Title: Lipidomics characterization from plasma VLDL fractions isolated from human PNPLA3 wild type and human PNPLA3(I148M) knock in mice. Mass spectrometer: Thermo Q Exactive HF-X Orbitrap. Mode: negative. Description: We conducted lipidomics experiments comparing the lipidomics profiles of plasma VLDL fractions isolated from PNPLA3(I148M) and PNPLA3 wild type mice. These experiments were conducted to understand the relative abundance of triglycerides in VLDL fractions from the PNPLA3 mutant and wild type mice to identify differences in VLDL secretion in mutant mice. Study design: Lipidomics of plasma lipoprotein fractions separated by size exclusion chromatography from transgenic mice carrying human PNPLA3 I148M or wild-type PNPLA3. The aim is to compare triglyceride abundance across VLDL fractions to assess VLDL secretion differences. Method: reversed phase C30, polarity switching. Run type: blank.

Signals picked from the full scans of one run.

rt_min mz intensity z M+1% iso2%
15.82 685.590 2.4e5 1 41 -
15.82 352.854 1.8e5 - - -
15.82 202.918 1.0e5 - - -
15.82 640.810 9.5e4 - - -
15.82 1065.993 7.6e4 - - -
15.83 753.577 1.7e5 - - -
15.83 325.184 1.3e5 - - -
15.83 413.091 1.0e5 - - -
15.83 1966.929 9.9e4 - - -
15.83 482.957 9.0e4 - - -
15.83 301.524 7.8e4 - - -
15.83 317.097 7.1e4 - - -
15.84 524.513 9.9e4 - - -
15.84 484.955 9.7e4 - - -
15.84 658.820 9.4e4 - - -
15.84 758.943 7.6e4 - - -
15.86 736.586 1.2e5 - - -
15.86 582.909 1.1e5 - - -
15.86 552.942 1.0e5 - - -
15.86 579.573 7.7e4 - - -
15.86 202.939 7.3e4 - - -
15.87 245.989 1.3e5 - - -
15.87 756.946 1.3e5 - - -
15.87 596.571 9.9e4 - - -
15.87 483.425 8.5e4 - - -
15.87 244.106 7.4e4 - - -
15.89 634.880 7.6e4 - - -
15.90 342.053 9.5e4 - - -
15.90 565.557 9.2e4 - - -
15.90 236.106 8.6e4 - - -
15.92 369.103 9.2e4 - - -
15.92 209.154 8.7e4 - - -
15.92 511.456 7.7e4 - - -
15.93 427.971 8.4e4 - - -
15.95 249.213 1.9e5 - - -
15.95 243.060 8.8e4 - - -
15.95 710.652 8.6e4 - - -
15.95 230.042 8.0e4 - - -
15.96 372.127 9.3e4 - - -
15.96 399.960 9.0e4 - - -
15.98 484.446 1.9e5 - - -
15.98 287.099 1.2e5 - - -
15.99 471.943 1.4e5 - - -
15.99 486.424 1.1e5 - - -
16.00 562.874 1.5e5 - - -
16.00 1634.951 9.2e4 - - -
16.00 538.529 8.3e4 - - -
16.02 278.111 8.3e4 - - -
16.03 248.776 1.4e5 - - -
16.03 414.125 1.0e5 - - -
16.03 1095.853 9.7e4 - - -
16.03 581.554 9.7e4 - - -
16.05 743.596 1.3e5 - - -
16.05 250.160 1.2e5 - - -
16.05 1433.962 8.2e4 - - -
16.06 249.174 1.3e5 - - -
16.06 357.153 8.9e4 - - -
16.08 1933.925 1.1e5 - - -
16.08 590.898 9.8e4 - - -
16.08 642.808 8.5e4 - - -
16.08 1007.897 7.4e4 - - -
16.09 249.964 2.2e5 - - -
16.09 288.936 9.9e4 - - -
16.09 554.505 8.5e4 - - -
16.09 440.419 8.4e4 - - -
16.09 209.154 8.2e4 - - -
16.11 224.872 1.8e5 - - -
16.11 469.426 1.3e5 - - -
16.11 208.073 1.0e5 - - -
16.11 455.152 9.5e4 - - -
16.11 243.060 8.9e4 - - -
16.12 232.932 1.9e5 - - -
16.12 236.930 1.9e5 - - -
16.12 225.897 1.4e5 - - -
16.12 562.874 1.4e5 - - -
16.12 222.878 1.4e5 - - -
16.12 285.909 1.1e5 - - -
16.12 658.819 1.1e5 - - -
16.12 483.425 7.7e4 - - -
16.12 219.878 7.7e4 - - -
16.14 610.563 9.1e4 - - -
16.14 763.606 7.5e4 - - -
16.15 644.961 1.0e5 - - -
16.17 249.214 2.3e5 - - -
16.17 237.076 8.5e4 - - -
16.17 371.902 8.1e4 - - -
16.17 236.106 8.1e4 - - -
16.18 609.560 2.0e5 - - -
16.18 677.546 1.5e5 - - -
16.18 231.110 8.8e4 - - -
16.18 278.111 7.1e4 - - -
16.19 586.837 9.3e4 - - -
16.22 568.893 1.5e5 - - -
16.22 610.843 1.1e5 - - -
16.22 386.130 9.5e4 - - -
16.24 355.087 9.5e4 - - -
16.24 358.086 8.8e4 - - -
16.24 534.931 7.9e4 - - -
16.24 1966.924 7.7e4 - - -
16.25 249.964 1.9e5 - - -
16.25 840.946 1.4e5 - - -
16.25 248.828 1.3e5 - - -
16.25 282.943 1.0e5 - - -
16.25 511.455 8.5e4 - - -
16.27 237.076 7.4e4 - - -
16.28 401.088 1.5e5 - - -
16.28 414.125 9.5e4 - - -
16.30 920.953 7.8e4 - - -
16.30 590.898 7.7e4 - - -
16.31 581.533 1.5e5 - - -
16.31 593.588 8.6e4 - - -
16.33 357.153 9.9e4 - - -
16.33 264.934 9.3e4 - - -
16.33 300.082 8.0e4 - - -
16.34 202.918 1.1e5 - - -
16.34 427.972 7.4e4 - - -
16.37 540.858 1.1e5 - - -
16.37 658.820 9.1e4 - - -
16.37 303.887 7.8e4 - - -
16.38 280.090 1.3e5 - - -
16.38 772.958 9.0e4 - - -
16.40 249.964 1.9e5 - - -
16.40 372.127 9.0e4 - - -
16.41 345.983 7.8e4 - - -
16.43 249.220 1.1e5 - - -
16.43 710.651 7.2e4 - - -
16.44 396.892 1.2e5 - - -
16.44 264.934 9.8e4 - - -
16.44 362.941 9.3e4 - - -
16.44 404.929 8.9e4 - - -
16.44 758.943 8.3e4 - - -
16.46 699.498 1.6e5 - - -
16.46 288.937 1.1e5 - - -
16.46 246.978 9.9e4 - - -
16.47 200.919 1.5e5 - - -
16.47 312.911 1.2e5 - - -
16.47 221.999 1.2e5 - - -
16.47 642.808 9.6e4 - - -
16.47 466.945 9.1e4 - - -
16.47 301.525 7.8e4 - - -
16.47 414.125 7.4e4 - - -
16.49 1733.942 2.3e5 - - -
16.49 550.881 1.2e5 - - -
16.49 458.895 7.3e4 - - -
16.49 231.110 7.3e4 - - -
16.50 350.868 1.0e5 - - -
16.52 248.776 1.4e5 - - -
16.52 694.958 1.2e5 - - -
16.53 353.955 1.3e5 - - -
16.53 640.810 1.0e5 - - -
16.53 280.090 9.3e4 - - -
16.55 243.060 1.0e5 - - -
16.55 522.910 7.4e4 - - -
16.56 287.070 1.2e5 - - -
16.56 355.087 1.0e5 - - -
16.56 262.990 9.8e4 - - -
16.56 514.921 9.5e4 - - -
16.57 248.937 1.7e5 - - -
16.57 362.876 1.7e5 - - -
16.57 315.082 9.6e4 - - -
16.57 208.073 9.3e4 - - -
16.59 303.914 1.6e5 - - -
16.59 232.932 1.5e5 - - -
16.59 222.878 1.2e5 - - -
16.59 371.902 1.1e5 - - -
16.59 235.919 1.0e5 - - -
16.59 209.926 8.0e4 - - -
16.60 498.462 1.4e5 - - -
16.60 472.936 1.1e5 - - -
16.62 498.443 1.1e5 - - -
16.62 585.534 1.0e5 - - -
16.62 295.036 9.2e4 - - -
16.63 249.964 2.2e5 - - -
16.63 282.943 9.9e4 - - -
16.63 212.988 7.9e4 - - -
16.65 710.651 9.1e4 - - -
16.65 346.997 7.5e4 - - -
16.66 278.111 9.0e4 - - -
16.66 492.856 7.7e4 - - -
16.68 358.899 1.1e5 - - -
16.68 300.081 9.9e4 - - -
16.69 209.154 1.2e5 - - -
16.69 668.627 7.5e4 - - -
16.69 609.563 7.5e4 - - -
16.71 203.060 1.6e5 - - -
16.71 616.871 8.2e4 - - -
16.72 224.872 1.4e5 - - -
16.72 288.937 9.7e4 - - -
16.72 652.829 8.3e4 - - -
16.74 610.843 1.0e5 - - -
16.74 208.073 8.5e4 - - -
16.75 1833.933 1.9e5 - - -
16.75 249.220 1.3e5 - - -
16.76 238.932 8.3e4 - - -
16.76 414.125 8.2e4 - - -
16.76 513.480 7.9e4 - - -
16.78 372.127 1.0e5 - - -
16.78 576.881 8.3e4 - - -
16.78 1266.983 7.9e4 - - -
16.78 607.605 7.7e4 - - -
16.79 920.952 1.2e5 - - -
16.79 317.097 1.1e5 - - -
16.79 247.795 1.0e5 - - -
16.79 1433.962 1.0e5 - - -
16.79 483.425 7.7e4 - - -
16.79 458.895 7.7e4 - - -
16.82 239.903 8.7e4 - - -
16.82 634.882 8.5e4 - - -
16.82 235.919 7.7e4 - - -
16.84 249.964 2.4e5 - - -
16.84 581.555 1.3e5 - - -
16.84 350.868 1.0e5 - - -
16.84 232.932 9.9e4 - - -
16.84 590.898 9.8e4 - - -
16.84 225.897 7.5e4 - - -
16.84 602.854 7.4e4 - - -
16.85 295.036 1.1e5 - - -
16.85 230.042 9.3e4 - - -
16.87 248.830 1.3e5 - - -
16.88 396.892 1.2e5 - - -
16.88 357.116 1.2e5 - - -
16.88 534.932 9.8e4 - - -
16.88 248.932 9.8e4 - - -
16.88 401.088 9.0e4 - - -
16.90 224.868 1.9e5 - - -
16.90 440.419 1.4e5 - - -
16.90 552.545 8.5e4 - - -
16.90 222.878 7.7e4 - - -
16.91 243.061 7.6e4 - - -
16.92 259.936 2.0e5 - - -
16.92 250.160 1.3e5 - - -
16.92 257.125 8.0e4 - - -
16.92 287.070 7.4e4 - - -
16.94 411.385 9.9e4 - - -
16.94 264.934 8.9e4 - - -
16.95 236.106 1.2e5 - - -
16.95 427.972 1.1e5 - - -
16.95 609.586 8.9e4 - - -
16.97 568.893 1.3e5 - - -
16.97 482.958 1.1e5 - - -
16.97 414.125 1.1e5 - - -
16.97 640.810 9.7e4 - - -
16.97 221.154 7.2e4 - - -
16.98 339.905 9.4e4 - - -
16.98 285.909 9.2e4 - - -
17.00 345.983 1.1e5 - - -
17.00 616.871 9.5e4 - - -
17.00 372.127 8.3e4 - - -
17.01 237.076 9.6e4 - - -
17.01 658.820 8.2e4 - - -
17.03 454.436 1.4e5 - - -
17.03 248.829 1.3e5 - - -
17.03 362.942 1.0e5 - - -
17.03 497.422 9.8e4 - - -
17.03 413.091 9.0e4 - - -
17.03 295.036 8.8e4 - - -
17.03 292.091 8.4e4 - - -
17.04 514.894 1.3e5 - - -
17.04 371.902 8.5e4 - - -
17.06 280.090 1.2e5 - - -
17.06 315.082 9.8e4 - - -
17.06 235.919 7.7e4 - - -
17.07 472.936 7.6e4 - - -
17.07 723.687 7.3e4 - - -
17.09 550.945 1.3e5 - - -
17.09 598.549 1.1e5 - - -
17.09 312.911 9.8e4 - - -
17.09 227.028 8.5e4 - - -
17.10 610.843 9.3e4 - - -
17.10 313.047 7.1e4 - - -
17.11 983.840 1.7e5 1 55 -
17.11 703.592 1.6e5 1 61 -
17.11 250.160 1.3e5 - - -
17.11 246.978 1.1e5 - - -
17.11 562.875 9.8e4 - - -
17.11 301.115 9.6e4 - - -
17.11 282.943 9.4e4 - - -
17.11 262.990 8.9e4 - - -
17.11 455.152 8.8e4 - - -
17.11 500.906 7.9e4 - - -
17.13 693.653 2.2e5 - - -
17.13 369.103 1.1e5 - - -
17.14 203.021 8.7e4 - - -
17.14 602.855 7.8e4 - - -
17.17 224.870 1.8e5 - - -
17.17 743.596 1.4e5 - - -
17.17 483.425 9.5e4 - - -
17.17 306.920 9.0e4 - - -
17.19 1533.955 1.2e5 - - -
17.19 249.120 1.2e5 - - -
17.19 582.909 9.2e4 - - -
17.19 1966.932 8.7e4 - - -
17.19 541.508 8.3e4 - - -
17.19 285.909 7.6e4 - - -
17.20 1933.927 1.3e5 - - -
17.20 349.875 1.2e5 - - -
17.20 642.808 8.1e4 - - -
17.22 202.918 1.3e5 - - -
17.22 346.998 1.1e5 - - -
17.22 772.959 1.1e5 - - -
17.22 317.966 9.8e4 - - -
17.22 249.173 9.8e4 - - -
17.22 585.535 9.4e4 - - -
17.22 1095.855 9.4e4 - - -
17.23 329.158 1.1e5 - - -
17.23 609.564 8.8e4 - - -
17.25 230.097 8.0e4 - - -
17.26 246.978 1.1e5 - - -
17.26 539.486 8.2e4 - - -
17.26 367.907 7.6e4 - - -
17.27 652.634 8.5e4 - - -
17.27 540.924 8.3e4 - - -
17.29 248.827 1.2e5 - - -
17.30 249.014 1.3e5 - - -
17.30 235.919 8.6e4 - - -
17.32 232.932 1.1e5 - - -
17.32 440.419 1.1e5 - - -
17.33 468.451 2.3e5 - - -
17.33 609.586 1.3e5 - - -
17.33 484.955 1.0e5 - - -
17.33 554.939 9.6e4 - - -
17.33 1007.899 9.5e4 - - -
17.33 567.498 9.5e4 - - -
17.33 358.899 8.6e4 - - -
17.35 598.549 1.4e5 - - -
17.35 355.087 1.3e5 - - -
17.35 652.830 1.1e5 - - -
17.36 390.871 1.2e5 - - -
17.36 345.983 9.6e4 - - -
17.36 244.107 9.1e4 - - -
17.36 466.945 7.9e4 - - -
17.36 758.943 7.7e4 - - -
17.38 552.943 1.2e5 - - -
17.38 582.882 1.1e5 - - -
17.38 204.940 9.9e4 - - -
17.38 264.935 9.6e4 - - -
17.38 230.042 8.7e4 - - -
17.39 640.810 1.2e5 - - -
17.39 525.452 1.1e5 - - -
17.39 659.467 9.3e4 - - -
17.39 542.855 8.6e4 - - -
17.39 456.898 8.6e4 - - -
17.39 472.408 7.6e4 - - -
17.39 656.887 7.1e4 - - -
17.41 472.936 9.3e4 - - -
17.42 287.070 1.0e5 - - -
17.42 569.539 7.4e4 - - -
17.44 288.936 1.0e5 - - -
17.45 306.919 8.7e4 - - -
17.45 720.592 7.8e4 - - -
17.46 637.593 1.2e5 - - -
17.46 609.564 1.2e5 - - -
17.46 471.943 1.0e5 - - -
17.46 1966.935 1.0e5 - - -
17.46 207.931 9.6e4 - - -
17.46 414.985 7.2e4 - - -
17.48 699.498 9.9e4 - - -
17.49 653.609 1.4e5 - - -
17.49 610.843 1.1e5 - - -
17.49 236.106 8.8e4 - - -
17.49 582.537 8.5e4 - - -
17.49 1266.988 8.3e4 - - -
17.51 607.524 7.1e4 - - -
17.54 840.946 1.6e5 - - -
17.54 357.116 1.3e5 - - -
17.54 497.422 1.0e5 - - -
17.54 371.901 9.5e4 - - -
17.54 744.598 9.4e4 - - -
17.54 202.939 7.5e4 - - -
17.54 539.486 7.3e4 - - -
17.55 248.777 1.5e5 - - -
17.55 249.173 1.3e5 - - -
17.55 737.583 9.5e4 - - -
17.57 541.509 1.1e5 - - -
17.58 626.580 7.3e4 - - -
17.60 644.959 9.7e4 - - -
17.60 590.898 9.2e4 - - -
17.60 222.000 8.9e4 - - -
17.60 569.538 8.5e4 - - -
17.61 224.868 1.9e5 - - -
17.61 300.082 9.6e4 - - -
17.61 507.479 9.4e4 - - -
17.61 292.090 7.3e4 - - -
17.62 756.946 1.4e5 - - -
17.62 249.221 1.3e5 - - -
17.62 411.385 9.5e4 - - -
17.64 641.461 8.1e4 - - -
17.67 642.808 1.1e5 - - -
17.67 385.939 9.8e4 - - -
17.67 521.494 9.2e4 - - -
17.67 758.943 8.7e4 - - -
17.67 225.897 8.2e4 - - -
17.67 204.940 7.6e4 - - -
17.68 624.860 1.3e5 - - -
17.68 469.427 1.3e5 - - -
17.68 295.036 1.1e5 - - -
17.68 248.826 1.0e5 - - -
17.68 228.964 7.9e4 - - -
17.70 208.073 9.3e4 - - -
17.70 244.107 8.3e4 - - -
